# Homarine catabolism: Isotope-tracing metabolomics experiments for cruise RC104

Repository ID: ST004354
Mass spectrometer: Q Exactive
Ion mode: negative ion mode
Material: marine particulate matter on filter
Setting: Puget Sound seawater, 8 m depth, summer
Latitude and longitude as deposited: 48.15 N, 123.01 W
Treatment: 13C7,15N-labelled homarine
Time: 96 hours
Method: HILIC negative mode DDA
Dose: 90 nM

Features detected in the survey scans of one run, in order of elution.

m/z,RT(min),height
305.1115,7.43,1.5e4
96.9761,7.46,7.1e4
172.9569,7.46,5.0e4
186.0776,7.46,3.1e4
96.9343,7.46,2.1e4
117.9274,7.46,1.4e4
158.0072,7.48,6.7e4
155.0814,7.48,2.3e4
94.9917,7.48,1.3e4
95.9843,7.50,1.7e4
80.9155,7.55,5.0e4
130.0398,7.57,5.5e4
101.9795,7.57,1.7e4
61.0167,7.58,7.7e4
145.0508,7.58,6.9e4
131.0350,7.58,4.7e4
154.9463,7.58,1.8e4
105.9881,7.61,2.9e4
116.0241,7.61,1.5e4
164.0707,7.61,1.3e4
82.9528,7.63,8.1e4
159.0665,7.63,3.1e4
107.0236,7.65,2.9e4
61.9980,7.65,1.7e4
103.9188,7.70,7.6e4
132.8666,7.70,5.8e4
121.0282,7.70,3.1e4
134.8649,7.70,3.0e4
178.8143,7.70,2.0e4
136.8619,7.70,1.8e4
104.9267,7.70,1.5e4
100.0027,7.70,1.5e4
198.0778,7.70,1.5e4
61.0169,7.72,9.6e4
88.0390,7.79,6.5e4
133.0507,7.79,2.9e4
113.0231,7.79,2.1e4
94.9125,7.79,1.5e4
159.0764,7.81,7.7e4
162.0662,7.81,2.3e4
160.9483,7.81,1.8e4
172.0617,7.81,1.4e4
61.0168,7.83,1.0e5
211.2789,7.83,3.8e4
164.0343,7.83,2.7e4
63.9912,7.83,2.4e4
175.0604,7.83,2.0e4
173.0823,7.83,1.9e4
84.9893,7.85,3.3e4
195.0501,7.85,1.7e4
71.0125,7.87,4.5e4
112.9843,7.87,1.5e4
160.0607,7.87,1.3e4
150.0161,7.90,4.5e4
90.0084,7.90,2.4e4
113.0343,7.90,2.0e4
189.0773,7.90,1.8e4
196.0607,7.90,1.7e4
119.0238,7.90,1.4e4
162.0761,7.92,1.1e5
61.0171,7.92,5.8e4
129.0311,7.92,3.1e4
91.0023,7.92,3.0e4
242.0700,7.92,1.3e4
99.0186,7.94,4.8e4
140.9850,7.94,4.7e4
103.0387,7.94,3.5e4
256.0856,7.94,1.9e4
173.0459,7.94,1.9e4
94.0284,7.94,1.4e4
119.0337,7.94,1.4e4
145.0508,7.97,9.9e4
79.9560,7.97,9.6e4
120.0554,7.97,8.7e4
65.0132,7.97,8.5e4
92.0240,7.97,8.0e4
82.0285,7.97,7.7e4
136.0504,7.97,7.0e4
272.9718,7.97,6.4e4
133.0507,7.97,5.6e4
68.0128,7.97,5.2e4
118.0398,7.97,5.0e4
150.0661,7.97,4.7e4
157.0509,7.97,4.4e4
131.0350,7.97,4.3e4
124.0503,7.97,4.3e4
122.0347,7.97,3.9e4
107.0237,7.97,3.8e4
111.0550,7.97,3.8e4
138.0661,7.97,3.6e4
65.9972,7.97,3.1e4
108.0190,7.97,3.1e4
96.0553,7.97,2.7e4
93.0081,7.97,2.5e4
368.0685,7.97,2.5e4
144.0556,7.97,2.4e4
149.0458,7.97,2.3e4
177.0772,7.97,2.2e4
134.0711,7.97,2.2e4
61.0364,7.97,2.0e4
116.0340,7.97,1.9e4
208.9731,7.97,1.4e4
120.0190,7.97,1.3e4
146.9722,7.99,9.7e4
61.1150,7.99,8.8e4
148.0426,7.99,8.0e4
164.9702,7.99,3.7e4
159.0666,7.99,3.0e4
108.0554,7.99,2.5e4
61.9980,7.99,1.9e4
155.0087,7.99,1.9e4
212.2362,7.99,1.7e4
152.0454,7.99,1.6e4
671.1819,7.99,1.3e4
61.1154,8.00,3.0e4
125.8990,8.00,3.0e4
266.0891,8.02,8.9e4
125.9895,8.02,8.2e4
122.9745,8.02,3.5e4
102.9874,8.02,3.3e4
212.1308,8.02,3.1e4
189.0872,8.02,3.0e4
124.0003,8.02,1.8e4
258.0801,8.02,1.8e4
158.0452,8.02,1.6e4
129.0181,8.05,5.3e4
144.9565,8.05,5.3e4
121.0281,8.05,4.1e4
215.9929,8.05,2.0e4
109.0047,8.07,6.8e4
191.0189,8.07,4.4e4
248.9728,8.07,1.7e4
157.0147,8.09,1.0e5
186.9648,8.09,2.6e4
152.9852,8.09,2.4e4
146.9722,8.12,8.6e4
135.0300,8.12,2.5e4
212.1227,8.12,1.9e4
107.9328,8.12,1.7e4
172.9917,8.14,2.4e4
146.0964,8.14,1.5e4
180.9479,8.14,1.4e4
204.9631,8.16,2.0e4
114.9004,8.16,1.9e4
171.9992,8.16,1.9e4
124.9166,8.16,1.4e4
189.0395,8.16,1.3e4
165.0183,8.16,1.3e4
164.9703,8.19,4.2e4
61.0013,8.19,2.1e4
96.0077,8.19,2.1e4
298.9562,8.20,3.4e4
196.0276,8.20,3.2e4
212.0263,8.20,1.5e4
209.9682,8.23,8.5e4
252.9370,8.23,1.4e4
122.9663,8.27,3.8e4
162.0411,8.27,2.6e4
159.0663,8.27,1.7e4
143.9145,8.27,1.4e4
115.0024,8.27,1.3e4
156.9420,8.29,3.6e4
96.9761,8.31,8.6e4
148.9607,8.31,1.6e4
140.9644,8.34,6.8e4
172.9569,8.34,5.9e4
134.8636,8.34,2.5e4
246.9293,8.34,2.1e4
179.0551,8.36,2.1e4
176.8164,8.36,2.0e4
176.0319,8.36,1.6e4
145.0507,8.38,6.4e4
203.0818,8.38,4.6e4
180.9572,8.38,4.2e4
121.0282,8.38,3.8e4
162.9590,8.38,2.8e4
235.9531,8.38,2.8e4
188.9385,8.38,2.0e4
194.0300,8.38,2.0e4
94.0285,8.38,1.6e4
159.0664,8.38,1.5e4
178.8144,8.40,2.4e4
283.0779,8.40,1.9e4
222.9141,8.40,1.7e4
146.9648,8.42,9.4e4
100.9447,8.42,1.5e4
154.9463,8.42,1.5e4
145.0508,8.44,9.8e4
134.0347,8.44,6.1e4
123.0551,8.44,5.7e4
154.0498,8.44,5.3e4
131.0350,8.44,4.9e4
121.0506,8.44,4.7e4
137.0345,8.44,2.5e4
149.0458,8.44,1.9e4
90.0084,8.44,1.9e4
160.8481,8.44,1.9e4
123.0187,8.44,1.7e4
135.0300,8.44,1.7e4
160.0506,8.44,1.6e4
